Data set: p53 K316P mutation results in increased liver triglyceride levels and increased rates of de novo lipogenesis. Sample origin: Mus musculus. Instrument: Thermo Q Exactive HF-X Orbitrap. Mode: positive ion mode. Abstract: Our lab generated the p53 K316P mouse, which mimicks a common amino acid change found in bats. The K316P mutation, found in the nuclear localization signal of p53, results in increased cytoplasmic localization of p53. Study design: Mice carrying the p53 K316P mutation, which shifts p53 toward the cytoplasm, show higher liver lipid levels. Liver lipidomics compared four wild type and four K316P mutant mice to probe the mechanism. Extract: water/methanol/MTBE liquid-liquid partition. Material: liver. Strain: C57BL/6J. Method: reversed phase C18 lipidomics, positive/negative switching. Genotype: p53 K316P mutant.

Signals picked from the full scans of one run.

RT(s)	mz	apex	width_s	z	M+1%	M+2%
678	1534.1808	2.3e6	13	1	101	-
678	640.5653	2.3e6	9	-	-	-
678	648.5566	2.1e6	5	-	-	-
678	262.2532	2.0e6	13	-	-	-
678	618.6189	1.9e6	7	-	-	-
678	1526.1532	1.8e6	11	1	97	-
678	330.2793	1.7e6	7	-	-	-
678	1590.1447	1.6e6	5	1	107	-
678	326.3783	1.5e6	34	-	-	-
678	830.5678	1.1e6	31	-	-	-
680	1542.1481	2.3e7	5	1	90	50
680	346.3334	1.9e7	7	1	22	-
680	720.5546	1.3e7	7	1	46	-
680	667.5279	1.3e7	12	-	-	-
680	579.5351	1.3e7	8	1	41	-
680	1492.1328	7.5e6	7	1	93	-
680	626.5127	6.9e6	5	-	-	-
680	766.5762	6.5e6	7	1	48	-
680	1514.1177	4.5e6	7	1	75	96
680	563.5039	4.0e6	7	1	46	-
680	834.5379	3.3e6	9	-	-	-
680	870.6338	3.2e6	5	-	-	-
680	649.5189	3.1e6	8	-	-	-
680	742.5381	2.8e6	7	1	35	-
680	712.6105	2.2e6	9	-	-	-
680	1540.1300	2.1e6	11	-	-	-
680	1567.1450	1.8e6	8	-	-	-
680	740.5238	1.8e6	31	-	-	-
680	856.5845	1.7e6	21	-	-	-
680	892.7456	1.6e6	5	-	-	-
680	725.5117	1.6e6	13	-	-	-
680	1537.1031	1.4e6	5	-	-	-
681	824.6536	2.6e7	7	1	55	-
681	764.6410	1.9e7	11	1	51	15
681	832.5835	9.1e6	23	-	-	-
681	602.5873	6.3e6	11	1	46	-
681	1184.8410	4.5e6	177	-	-	-
681	603.4966	4.3e6	5	-	-	-
681	1519.1496	3.4e6	8	1	56	-
681	783.6582	2.5e6	7	-	-	-
681	325.2738	2.3e6	5	-	-	-
681	730.6095	1.8e6	7	-	-	-
681	1203.8570	1.6e6	36	-	-	-
681	467.3737	1.6e6	13	-	-	-
681	731.6109	1.4e6	9	-	-	-
681	718.5417	1.2e6	8	-	-	-
682	626.5874	7.0e6	11	1	42	-
682	666.5802	5.9e6	8	1	44	-
682	830.6064	5.3e6	5	1	54	-
682	819.6454	4.3e6	12	-	-	-
682	790.5315	4.2e6	13	1	71	-
682	886.6309	3.5e6	5	-	-	-
682	700.5639	2.1e6	5	-	-	-
682	327.2534	1.2e6	30	-	-	-
682	736.5761	1.1e6	16	-	-	-
683	862.6307	2.9e7	7	1	52	-
683	341.3053	2.5e7	7	1	26	-
683	830.6488	2.3e7	7	1	47	-
683	552.6086	2.1e7	7	1	40	-
683	707.5017	1.9e7	5	1	50	18
683	548.5044	1.9e7	5	1	37	-
683	790.6572	1.4e7	7	1	64	21
683	756.6314	1.3e7	12	1	53	14
683	651.5356	8.6e6	8	-	-	-
683	385.2740	8.0e6	5	-	-	-
683	475.4152	7.9e6	5	1	29	-
683	628.6033	6.0e6	5	1	38	-
683	264.2689	5.8e6	8	-	-	-
683	812.5488	5.3e6	30	-	-	-
683	794.5978	3.8e6	7	1	65	-
683	419.3523	3.8e6	5	-	-	-
683	311.2371	3.3e6	5	-	-	-
683	878.6632	3.1e6	7	-	-	-
683	781.5560	2.9e6	23	-	-	-
683	569.4338	2.0e6	7	-	-	-
683	756.5883	1.7e6	15	-	-	-
683	828.5502	1.5e6	24	1	82	-
683	219.1745	1.4e6	5	-	-	-
685	576.5720	1.4e7	7	1	43	-
685	671.5608	1.1e7	8	1	49	-
685	550.6293	9.4e6	17	1	44	-
685	663.5738	6.8e6	8	1	41	-
685	788.6695	5.8e6	5	-	-	-
685	833.5878	5.2e6	20	-	-	-
685	878.6050	3.8e6	7	1	59	-
685	769.5954	2.4e6	11	-	-	-
685	816.5484	2.3e6	7	-	-	-
685	654.5535	2.2e6	13	-	-	-
685	848.5586	2.1e6	13	1	43	-
685	684.5049	1.2e6	11	-	-	-
686	310.3107	2.7e7	7	1	21	-
686	282.2795	2.2e7	7	1	22	-
686	666.6880	1.6e7	7	1	46	14
686	852.6465	1.4e7	7	-	-	-
686	652.6724	1.2e7	7	1	51	-
686	794.5663	1.1e7	9	1	42	-
686	629.5123	9.4e6	12	1	36	-
686	389.3056	8.0e6	7	1	24	-
686	309.3267	7.0e6	7	-	-	-
686	853.6793	6.4e6	7	-	-	-
686	281.2955	6.2e6	7	-	-	-
686	888.6465	5.6e6	7	1	59	-
686	589.5191	5.3e6	13	1	40	-
686	1552.1696	4.4e6	5	1	121	-
686	624.5562	3.2e6	11	-	-	-
686	655.5289	3.0e6	7	1	44	-
686	756.5544	2.6e6	52	1	53	-
686	491.3737	2.6e6	12	-	-	-
686	327.2898	2.6e6	8	-	-	-
686	1576.1632	2.6e6	8	1	110	71
686	719.5609	2.5e6	14	-	-	-
686	697.5774	2.4e6	9	1	55	-
686	714.6041	1.8e6	7	-	-	-
686	296.2951	1.6e6	27	-	-	-
686	615.5351	1.6e6	5	-	-	-
686	645.4878	1.6e6	9	-	-	-
686	493.3898	1.4e6	22	-	-	-
686	765.5797	1.1e6	12	-	-	-
688	587.5495	2.6e7	7	1	39	-
688	850.6698	2.3e7	8	1	54	-
688	824.6149	1.6e7	7	1	46	-
688	639.5716	1.4e7	7	1	46	-
688	916.6803	9.7e6	7	1	61	-
688	392.2928	4.1e6	5	-	-	-
688	824.5576	3.9e6	15	1	43	-
688	872.6511	3.0e6	5	1	52	-
688	1294.3662	2.9e6	5	1	114	-
688	704.5833	2.8e6	5	-	-	-
688	768.5902	2.0e6	8	-	-	-
688	678.5682	1.6e6	9	-	-	-
688	294.3160	1.5e6	5	-	-	-
689	761.6532	2.6e7	7	1	46	13
689	814.6872	1.0e7	5	1	21	-
689	781.6603	2.8e6	9	-	-	-
689	568.5693	2.7e6	5	-	-	-
689	343.2957	1.4e6	34	-	-	-
689	848.7197	1.1e6	7	-	-	-
689	732.5522	1.1e6	27	-	-	-
690	876.6856	1.2e7	7	1	59	-
690	827.6662	1.0e7	12	-	-	-
690	1197.7981	5.2e6	5	1	87	45
690	854.6631	3.5e6	12	1	66	-
690	541.4624	2.5e6	5	-	-	-
690	588.5737	2.2e6	11	-	-	-
690	620.5981	1.2e6	7	-	-	-
690	612.5938	1.2e6	5	-	-	-
692	1506.9042	2.7e7	7	1	93	39
692	1466.9117	1.3e7	7	1	78	36
692	846.6366	9.5e6	5	1	51	-
692	1501.9478	5.0e6	5	1	83	-
692	912.6468	3.8e6	5	1	68	-
692	822.6016	3.1e6	5	-	-	-
692	652.5365	2.3e6	7	-	-	-
692	340.3940	1.8e6	45	-	-	-
692	829.5925	1.2e6	8	-	-	-
692	660.5921	9.5e5	5	-	-	-
693	828.6481	2.3e7	12	1	49	-
693	770.6043	1.6e7	5	1	48	-
693	736.5629	1.1e7	7	1	46	-
693	783.6101	9.4e6	7	-	-	-
693	755.6435	5.6e6	5	-	-	-
693	642.5910	4.0e6	5	-	-	-
693	1263.8328	3.8e6	7	1	66	-
693	804.6703	3.4e6	12	-	-	-
693	329.1677	1.8e6	12	-	-	-
693	703.5474	1.8e6	11	-	-	-
693	1156.7731	1.6e6	5	-	-	-
693	992.7463	7.4e5	10	-	-	-
693	280.0972	7.4e5	10	-	-	-
693	664.6272	7.0e5	8	-	-	-
694	806.6073	1.6e7	12	1	52	-
694	1171.7824	8.0e6	7	1	88	39
694	1265.8472	7.3e6	7	1	57	29
694	562.5566	7.1e6	5	1	40	-
694	751.5640	6.7e6	7	-	-	-
694	632.6350	6.3e6	7	1	48	-
694	1281.8425	6.3e6	7	1	77	33
694	794.6436	5.7e6	7	-	-	-
694	794.6880	5.3e6	7	-	-	-
694	1149.8011	5.2e6	5	-	-	-
694	602.5492	4.0e6	5	-	-	-
694	614.5884	3.4e6	7	-	-	-
694	767.5410	3.3e6	7	-	-	-
694	1247.8394	2.9e6	5	-	-	-
694	1303.8248	2.9e6	7	-	-	-
694	714.5771	2.4e6	5	-	-	-
694	1134.7900	2.3e6	5	-	-	-
694	698.5945	2.2e6	11	1	71	-
694	750.5603	2.0e6	27	-	-	-
694	956.7404	1.7e6	5	-	-	-
694	840.5795	1.5e6	14	-	-	-
694	614.6247	1.2e6	7	-	-	-
694	250.2532	1.2e6	12	-	-	-
694	312.3626	8.4e5	19	-	-	-
696	666.6402	8.6e6	7	-	-	-
696	683.5975	7.6e6	7	1	44	-
696	688.5885	5.4e6	7	1	49	-
696	729.5835	4.4e6	5	-	-	-
696	690.6030	3.4e6	5	-	-	-
696	545.5097	3.0e6	5	-	-	-
696	648.6294	3.0e6	5	-	-	-
696	1189.7667	2.7e6	10	1	66	-
696	829.6895	2.7e6	12	1	62	-
696	1201.8656	2.1e6	16	-	-	-
696	764.5744	1.9e6	31	-	-	-
696	846.5978	1.7e6	8	-	-	-
696	875.7890	1.6e6	31	-	-	-
696	733.5595	1.4e6	23	-	-	-
696	808.6620	1.3e6	10	-	-	-
696	704.6186	1.3e6	7	-	-	-
696	387.2899	1.2e6	15	-	-	-
696	721.5979	1.1e6	8	-	-	-
696	741.5271	1.0e6	16	-	-	-
696	724.6091	9.6e5	8	-	-	-
697	564.6451	2.5e7	7	1	43	10
697	287.2373	1.6e7	7	-	-	-
697	269.2267	1.1e7	7	1	20	-
697	803.6700	5.2e6	12	-	-	-
697	1262.0513	4.4e6	5	1	116	-
697	1289.0687	2.8e6	7	-	-	-
697	619.5663	2.4e6	10	1	55	-
697	1108.7806	2.2e6	10	-	-	-
697	483.3686	1.8e6	19	-	-	-
697	682.6346	1.7e6	10	-	-	-
697	425.3268	1.6e6	11	-	-	-
697	283.2635	1.0e6	22	-	-	-
697	1211.7484	9.8e5	12	-	-	-
697	901.8044	8.9e5	15	-	-	-
697	649.5196	8.8e5	8	-	-	-
697	742.5372	7.9e5	8	-	-	-
698	551.5043	2.9e7	11	1	39	8
698	591.4969	1.9e7	11	1	34	7
698	802.5730	1.2e7	7	1	47	-
698	744.6268	9.6e6	7	1	52	-
698	718.6115	8.8e6	6	1	51	-
698	1090.7614	7.6e6	192	1	58	-
698	586.5413	6.2e6	7	-	-	-
698	778.6564	5.8e6	8	1	55	-
698	420.3238	3.6e6	6	-	-	-
698	616.6033	2.4e6	7	-	-	-
698	573.4887	1.9e6	28	-	-	-
698	607.3922	1.8e6	12	-	-	-
698	624.5078	1.5e6	35	-	-	-
698	898.7856	1.5e6	31	-	-	-
698	837.5477	1.5e6	24	1	66	-
698	365.2781	1.4e6	22	-	-	-
698	902.8161	1.3e6	24	-	-	-
698	849.7045	1.3e6	7	-	-	-
698	879.7433	1.2e6	23	-	-	-
698	332.3314	1.2e6	28	-	-	-
698	844.6081	1.0e6	8	-	-	-
698	814.5570	9.6e5	7	-	-	-
698	771.5702	8.9e5	8	-	-	-
700	1212.0363	3.0e7	7	1	78	30
700	1238.0515	2.6e7	5	1	85	36
700	621.5464	2.5e7	5	1	47	9
700	730.5752	2.2e7	8	1	50	-
700	595.5304	1.7e7	7	1	40	-
700	640.6247	9.7e6	5	1	53	-
700	1264.0655	7.3e6	8	1	80	34
700	265.2530	6.7e6	7	-	-	-
700	1186.0207	4.7e6	7	1	79	-
700	752.5621	4.6e6	12	-	-	-
700	622.6135	4.3e6	5	-	-	-
700	247.2423	3.2e6	5	-	-	-
700	589.5553	2.9e6	5	-	-	-
700	914.6617	2.5e6	5	-	-	-
700	467.4102	2.2e6	11	-	-	-
700	439.3787	2.1e6	10	-	-	-
700	383.3160	2.0e6	12	-	-	-
700	411.3474	1.8e6	10	-	-	-
700	531.4065	1.7e6	8	-	-	-
700	607.4707	1.7e6	8	-	-	-
700	311.2583	1.4e6	10	-	-	-
700	740.6778	1.3e6	14	-	-	-
700	696.6515	1.1e6	5	-	-	-
700	290.2692	9.8e5	22	-	-	-
700	665.4609	9.2e5	16	-	-	-
700	358.3684	8.9e5	12	-	-	-
700	439.3425	7.8e5	7	-	-	-
701	752.6408	1.5e7	7	1	52	-
701	365.3055	9.5e6	7	-	-	-
701	590.5874	5.1e6	5	-	-	-
701	808.6223	2.9e6	7	-	-	-
701	704.5572	2.7e6	10	-	-	-
701	872.7714	2.4e6	32	1	60	-
701	355.2847	2.1e6	12	-	-	-
701	388.3942	1.6e6	26	-	-	-
701	726.6245	1.6e6	10	-	-	-
701	365.1060	1.4e6	20	-	-	-
701	565.5196	1.3e6	15	-	-	-
701	538.5398	1.1e6	27	-	-	-
701	226.2169	9.2e5	10	-	-	-
703	782.6064	2.2e7	5	1	53	-
703	664.5883	2.1e7	4	1	52	-
703	367.3212	1.1e7	5	-	-	-
703	647.5617	1.0e7	4	-	-	-
703	864.6464	5.6e6	7	1	54	-
703	770.6470	5.6e6	7	1	62	-
703	495.4413	2.1e6	36	-	-	-
703	900.8018	1.7e6	31	-	-	-
704	732.5876	7.8e6	7	-	-	-
704	854.6043	6.7e6	5	-	-	-
704	756.5900	4.8e6	12	1	45	-
704	591.5689	3.8e6	7	-	-	-
704	592.5729	2.4e6	5	-	-	-
705	776.5928	2.4e7	7	1	44	-
705	1605.3182	1.7e7	5	-	-	-
705	310.3103	5.8e6	7	-	-	-
705	566.5506	4.4e6	8	-	-	-
705	652.5981	3.8e6	5	-	-	-
705	218.6792	3.4e6	19	-	-	-
705	1619.2568	2.3e6	5	-	-	-
705	522.5981	1.3e6	35	-	-	-
707	819.6951	2.6e7	7	1	57	19
707	1655.3420	1.1e7	8	1	85	57
707	1681.3572	7.5e6	5	-	-	-
707	529.4625	6.6e6	5	-	-	-
707	1571.2460	5.3e6	10	1	83	-
707	203.5452	4.6e6	5	-	-	-
707	1595.2600	3.9e6	9	-	-	-
707	1621.2580	2.6e6	7	-	-	-
708	839.7024	7.2e6	6	1	54	-
708	1639.3181	4.0e6	8	-	-	-
708	1092.7678	2.0e6	70	-	-	-
709	1573.2572	6.9e6	10	-	-	-
709	1614.8025	6.2e6	6	1	48	-
709	226.1202	5.2e6	10	-	-	-
709	218.6758	4.5e6	12	-	-	-
710	1545.2275	6.1e6	6	1	70	88
710	758.6066	5.4e6	8	-	-	-
710	788.0772	5.1e6	5	-	-	-
710	617.5876	2.9e6	6	-	-	-
712	1596.8193	1.0e7	6	1	60	-
712	1614.2997	8.0e6	6	1	69	37
712	1585.8199	7.6e6	5	2	134	-
712	646.6135	7.0e6	9	1	42	-
712	1609.8230	6.2e6	6	2	112	-
712	1612.2885	5.4e6	5	-	-	-
712	1602.8004	5.3e6	5	-	-	-
712	610.5936	4.9e6	8	-	-	-
712	1202.9784	4.9e6	5	2	132	-
712	1570.2374	4.1e6	5	-	-	-
712	886.5862	2.4e6	6	-	-	-
713	824.6196	1.1e7	11	-	-	-
713	664.5869	6.3e6	7	1	60	-
713	1561.2616	5.9e6	5	1	113	-
713	647.5616	5.6e6	5	1	53	-
713	558.5618	4.7e6	5	-	-	-
713	1216.4904	3.8e6	8	-	-	-
713	766.5499	3.5e6	6	-	-	-
713	363.2894	3.1e6	5	-	-	-
713	1216.9904	2.7e6	8	-	-	-
714	633.5822	2.8e7	8	1	47	13
714	1619.3304	1.6e7	7	1	105	55
714	262.2530	1.4e7	7	1	14	-
714	620.5982	1.2e7	7	1	63	-
714	584.5769	1.0e7	7	1	41	-
714	876.6866	6.2e6	7	1	58	-
714	626.5862	5.9e6	8	-	-	-
714	683.5983	5.7e6	5	1	51	26
714	894.6942	5.7e6	9	1	40	-
714	594.5827	5.2e6	7	-	-	-
714	852.6850	5.0e6	11	-	-	-
714	796.5817	4.4e6	7	1	51	-
714	777.5987	2.7e6	7	-	-	-
714	877.6381	2.4e6	5	-	-	-
714	572.5766	2.2e6	7	-	-	-
714	664.6241	1.6e6	16	-	-	-
714	783.6097	1.5e6	7	-	-	-
716	811.6868	2.1e7	4	-	-	-
716	848.6384	1.6e7	5	1	52	22
716	668.5954	1.2e7	7	1	44	-
716	612.6087	1.1e7	5	1	47	-
716	616.5646	1.1e7	5	-	-	-
716	659.5975	5.8e6	15	1	55	-
716	669.5436	5.5e6	5	1	49	-
716	493.3892	4.9e6	9	1	38	-
716	748.5862	4.9e6	7	1	44	-
716	628.5473	4.9e6	7	-	-	-
716	607.5656	4.6e6	7	-	-	-
716	858.6369	3.1e6	4	-	-	-
716	280.2636	1.5e6	5	-	-	-
716	684.5677	1.5e6	5	-	-	-
717	898.7863	1.5e7	5	-	-	-
717	900.8009	1.2e7	5	1	60	-
717	808.5842	9.9e6	30	-	-	-
717	576.5079	9.2e6	8	-	-	-
717	800.6176	8.1e6	15	1	55	-
717	902.8168	7.0e6	5	-	-	-
717	1616.3269	6.8e6	5	1	95	61
717	602.5245	6.7e6	12	-	-	-
717	769.5588	6.1e6	13	1	39	-
717	655.5680	6.0e6	9	1	43	26
717	897.7749	5.6e6	5	-	-	-
717	879.7421	4.9e6	8	-	-	-
717	654.5681	4.3e6	11	-	-	-
717	654.6396	4.3e6	5	-	-	-
717	591.5346	4.1e6	8	1	45	-
717	877.7278	4.1e6	11	-	-	-
